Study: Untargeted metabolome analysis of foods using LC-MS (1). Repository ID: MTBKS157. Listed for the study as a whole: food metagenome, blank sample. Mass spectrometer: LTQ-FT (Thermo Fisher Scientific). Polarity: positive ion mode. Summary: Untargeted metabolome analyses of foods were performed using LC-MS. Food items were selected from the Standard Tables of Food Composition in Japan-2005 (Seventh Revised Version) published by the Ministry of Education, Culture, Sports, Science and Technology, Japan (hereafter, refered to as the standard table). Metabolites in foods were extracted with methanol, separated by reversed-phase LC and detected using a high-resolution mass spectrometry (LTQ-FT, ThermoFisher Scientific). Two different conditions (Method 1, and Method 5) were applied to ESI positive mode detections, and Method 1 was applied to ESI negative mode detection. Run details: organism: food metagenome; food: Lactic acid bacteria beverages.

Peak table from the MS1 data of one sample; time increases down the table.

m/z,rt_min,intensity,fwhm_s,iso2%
1092.071,49.90,1.5e5,17,-
1092.573,49.90,8.4e4,21,-
1091.820,49.93,9.8e4,19,-
840.431,49.93,7.6e4,16,-
1054.123,49.99,2.0e5,16,-
703.083,50.03,1.6e5,12,-
1022.574,50.16,1.0e5,15,-
882.500,50.68,4.2e5,15,-
1016.802,50.68,2.7e5,17,-
776.927,50.68,7.6e4,17,-
1017.052,50.71,3.1e5,17,-
1017.554,50.71,1.5e5,19,-
1016.553,50.71,1.2e5,17,-
923.012,51.25,8.4e4,17,-
1017.299,51.49,1.5e5,16,-
1017.048,51.49,1.4e5,15,-
1017.800,51.49,7.8e4,15,-
914.503,51.52,4.4e5,18,-
1371.254,51.56,7.6e4,18,-
1052.545,51.69,5.1e5,16,18
526.776,51.72,2.1e5,16,-
565.266,51.83,7.6e4,19,-
772.760,51.98,5.8e5,22,-
1158.639,52.01,3.8e5,22,-
1167.154,52.09,7.8e4,22,-
908.519,52.31,1.5e5,15,-
932.527,52.38,2.8e5,17,10
548.299,52.55,1.3e5,6,-
850.987,52.61,5.0e6,18,-
859.504,52.61,7.8e5,16,-
548.300,52.61,2.3e5,12,-
1095.596,52.65,2.4e5,14,20
850.955,52.65,1.6e5,18,-
877.995,53.26,2.1e5,24,-
932.195,53.47,1.3e6,15,-
937.874,53.47,1.4e5,17,-
1397.796,53.47,1.3e5,19,-
699.651,53.51,1.1e5,15,-
1007.295,54.38,1.7e5,19,-
1007.045,54.38,1.6e5,17,-
1007.797,54.38,8.8e4,19,-
910.433,55.21,3.6e5,16,13
660.357,56.34,2.6e5,14,5
418.222,72.16,9.4e4,28,-
404.206,72.19,2.2e5,25,2
790.378,72.19,2.0e5,17,11
387.180,72.19,1.0e5,21,3
253.086,72.78,2.1e5,6,-
254.089,73.04,4.3e5,7,-
254.089,73.06,5.0e5,18,-
776.215,73.12,1.0e5,10,-
650.176,73.14,1.6e5,23,-
253.085,73.17,5.5e6,27,1
505.164,73.17,1.1e6,19,1
776.216,73.20,1.1e5,13,-
254.089,73.56,9.8e4,7,-
433.149,77.62,9.7e4,21,-
654.332,101.05,8.6e4,11,5
280.263,101.22,3.6e5,14,-
592.548,101.25,1.1e5,16,6
282.279,104.96,7.5e5,10,1
594.564,104.96,1.5e5,11,-
